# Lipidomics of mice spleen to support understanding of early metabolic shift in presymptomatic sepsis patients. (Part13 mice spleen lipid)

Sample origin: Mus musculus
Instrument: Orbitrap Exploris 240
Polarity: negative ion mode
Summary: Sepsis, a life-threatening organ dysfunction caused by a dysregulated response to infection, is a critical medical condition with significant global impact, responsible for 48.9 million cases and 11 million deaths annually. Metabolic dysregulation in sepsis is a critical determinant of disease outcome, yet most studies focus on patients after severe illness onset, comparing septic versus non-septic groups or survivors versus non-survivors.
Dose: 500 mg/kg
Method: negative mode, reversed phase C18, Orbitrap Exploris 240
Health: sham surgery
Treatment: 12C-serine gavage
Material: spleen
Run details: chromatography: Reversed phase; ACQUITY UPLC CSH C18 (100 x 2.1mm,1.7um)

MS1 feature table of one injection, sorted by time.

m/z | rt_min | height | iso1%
293.900 | 0.66 | 1.1e5 | -
329.013 | 0.66 | 1.1e5 | -
371.005 | 0.66 | 1.1e5 | -
361.917 | 0.66 | 1.0e5 | -
357.966 | 0.66 | 1.0e5 | -
369.897 | 0.67 | 1.6e5 | -
610.015 | 0.67 | 1.5e5 | -
611.015 | 0.67 | 1.1e5 | -
207.837 | 0.70 | 2.3e5 | -
341.048 | 0.70 | 2.2e5 | -
219.845 | 0.71 | 3.9e5 | -
221.842 | 0.71 | 2.6e5 | -
205.840 | 0.71 | 2.4e5 | -
439.922 | 0.71 | 2.1e5 | -
426.952 | 0.71 | 2.0e5 | -
401.950 | 0.71 | 1.7e5 | -
407.940 | 0.71 | 1.5e5 | -
321.059 | 0.71 | 1.4e5 | -
257.819 | 0.71 | 1.1e5 | -
269.000 | 0.72 | 1.8e5 | -
210.884 | 0.72 | 1.5e5 | -
400.859 | 0.72 | 1.2e5 | -
304.958 | 0.73 | 3.4e5 | -
346.017 | 0.73 | 1.6e5 | -
203.065 | 0.73 | 1.6e5 | -
261.070 | 0.73 | 1.5e5 | -
502.137 | 0.73 | 1.4e5 | -
259.924 | 0.73 | 1.3e5 | -
353.031 | 0.73 | 1.2e5 | -
398.862 | 0.73 | 1.2e5 | -
374.245 | 0.74 | 8.6e5 | 23
420.250 | 0.74 | 8.4e5 | 19
209.155 | 0.74 | 7.0e5 | -
299.043 | 0.74 | 6.1e5 | 19
253.144 | 0.74 | 5.4e5 | -
315.058 | 0.74 | 5.0e5 | 27
488.237 | 0.74 | 4.8e5 | -
529.166 | 0.74 | 4.2e5 | -
267.002 | 0.74 | 4.1e5 | -
325.967 | 0.74 | 4.0e5 | -
